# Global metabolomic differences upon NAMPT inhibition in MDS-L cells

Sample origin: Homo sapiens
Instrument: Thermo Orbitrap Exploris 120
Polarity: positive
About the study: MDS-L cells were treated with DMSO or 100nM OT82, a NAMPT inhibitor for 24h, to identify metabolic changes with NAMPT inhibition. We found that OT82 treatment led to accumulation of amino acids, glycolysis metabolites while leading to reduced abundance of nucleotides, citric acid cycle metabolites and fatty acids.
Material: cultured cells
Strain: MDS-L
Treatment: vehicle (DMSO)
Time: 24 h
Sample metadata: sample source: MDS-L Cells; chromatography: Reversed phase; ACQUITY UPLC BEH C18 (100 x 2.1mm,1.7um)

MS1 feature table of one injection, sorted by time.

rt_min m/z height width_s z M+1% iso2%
2.02 368.132 3.2e4 2 - - -
2.03 236.162 2.8e5 2 - - -
2.03 214.180 2.7e5 2 - - -
2.03 438.298 1.8e5 3 1 23 -
2.03 370.295 1.8e5 2 1 25 -
2.03 258.206 1.5e5 2 - - -
2.03 113.071 1.3e5 1 - - -
2.03 706.539 1.3e5 9 - - -
2.03 377.193 7.2e4 10 - - -
2.03 404.264 7.0e4 4 - - -
2.03 415.194 5.8e4 2 - - -
2.03 389.193 5.1e4 4 - - -
2.03 386.254 4.6e4 5 - - -
2.03 442.338 4.3e4 2 - - -
2.03 374.290 3.6e4 4 - - -
2.03 414.248 3.5e4 2 - - -
2.03 451.194 3.5e5 3 1 26 -
2.03 227.164 2.7e5 2 - - -
2.03 446.239 1.9e5 2 - - -
2.03 209.154 1.6e5 2 - - -
2.03 293.172 1.1e5 4 - - -
2.03 339.178 8.6e4 9 - - -
2.03 405.188 6.6e4 9 - - -
2.03 253.180 5.9e4 3 - - -
2.03 224.989 5.7e4 12 - - -
2.03 678.507 5.6e4 7 - - -
2.03 300.217 5.4e4 4 - - -
2.03 388.270 5.3e4 5 - - -
2.03 271.227 4.8e4 4 - - -
2.03 334.223 4.7e4 4 - - -
2.03 332.243 4.5e4 3 - - -
2.03 795.609 4.2e4 5 - - -
2.03 332.207 3.9e4 2 - - -
2.03 741.527 3.4e4 2 - - -
2.03 482.200 3.1e4 3 - - -
2.04 263.125 3.1e5 4 1 17 -
2.04 186.131 2.9e5 9 - - -
2.04 169.122 1.5e5 4 - - -
2.04 474.270 1.3e5 3 - - -
2.04 302.284 1.1e5 2 - - -
2.04 318.300 1.0e5 2 - - -
2.04 125.096 8.5e4 3 - - -
2.04 251.161 6.0e4 2 - - -
2.04 288.217 5.6e4 3 - - -
2.04 246.152 5.1e4 1 - - -
2.04 375.178 4.2e4 5 - - -
2.04 382.148 4.2e4 3 - - -
2.04 299.110 4.7e5 2 - - -
2.04 258.279 3.4e5 2 - - -
2.04 213.600 1.6e5 2 - - -
2.04 235.130 9.4e4 3 - - -
2.04 329.270 7.7e4 11 - - -
2.04 439.231 7.5e4 4 - - -
2.04 406.748 5.4e4 7 - - -
2.04 480.345 5.0e4 5 - - -
2.04 333.167 4.7e4 6 - - -
2.04 747.610 4.3e4 5 - - -
2.04 230.175 3.9e4 1 - - -
2.05 313.237 3.0e5 2 1 16 -
2.05 113.071 2.3e5 1 - - -
2.05 322.186 1.8e5 2 - - -
2.05 327.141 1.7e5 2 - - -
2.05 350.217 1.0e5 1 - - -
2.05 195.138 9.0e4 8 - - -
2.05 277.128 8.6e4 2 - - -
2.05 375.212 8.3e4 2 - - -
2.05 240.232 6.2e4 1 - - -
2.05 477.246 5.1e4 5 - - -
2.05 690.543 4.1e4 4 - - -
2.05 228.269 3.6e5 3 1 15 -
2.05 405.285 1.8e5 1 - - -
2.05 158.964 1.4e5 4 - - -
2.05 335.183 8.4e4 8 - - -
2.05 355.211 6.5e4 3 - - -
2.05 183.988 6.0e4 2 - - -
2.05 503.296 5.8e4 9 - - -
2.05 608.393 4.8e4 2 - - -
2.05 316.285 4.7e4 2 - - -
2.05 433.219 4.5e4 5 - - -
2.05 493.241 4.3e4 4 - - -
2.05 449.250 4.3e4 3 - - -
2.05 411.235 4.2e4 2 - - -
2.05 465.246 4.1e4 2 - - -
2.05 319.224 3.9e4 2 - - -
2.06 395.204 3.9e5 3 1 22 -
2.06 418.280 9.2e4 2 - - -
2.06 347.183 6.9e4 6 - - -
2.06 347.219 6.0e4 2 - - -
2.06 316.248 5.8e4 3 - - -
2.06 807.573 5.1e4 2 - - -
2.06 411.740 3.8e4 1 - - -
2.06 300.290 4.4e5 2 1 20 -
2.06 270.316 1.7e5 2 - - -
2.06 348.326 1.0e5 3 - - -
2.06 282.279 9.8e4 1 - - -
2.06 465.210 9.7e4 4 - - -
2.06 199.169 8.0e4 2 - - -
2.06 747.574 6.1e4 12 - - -
2.06 812.673 5.7e4 7 - - -
2.06 391.209 5.3e4 9 - - -
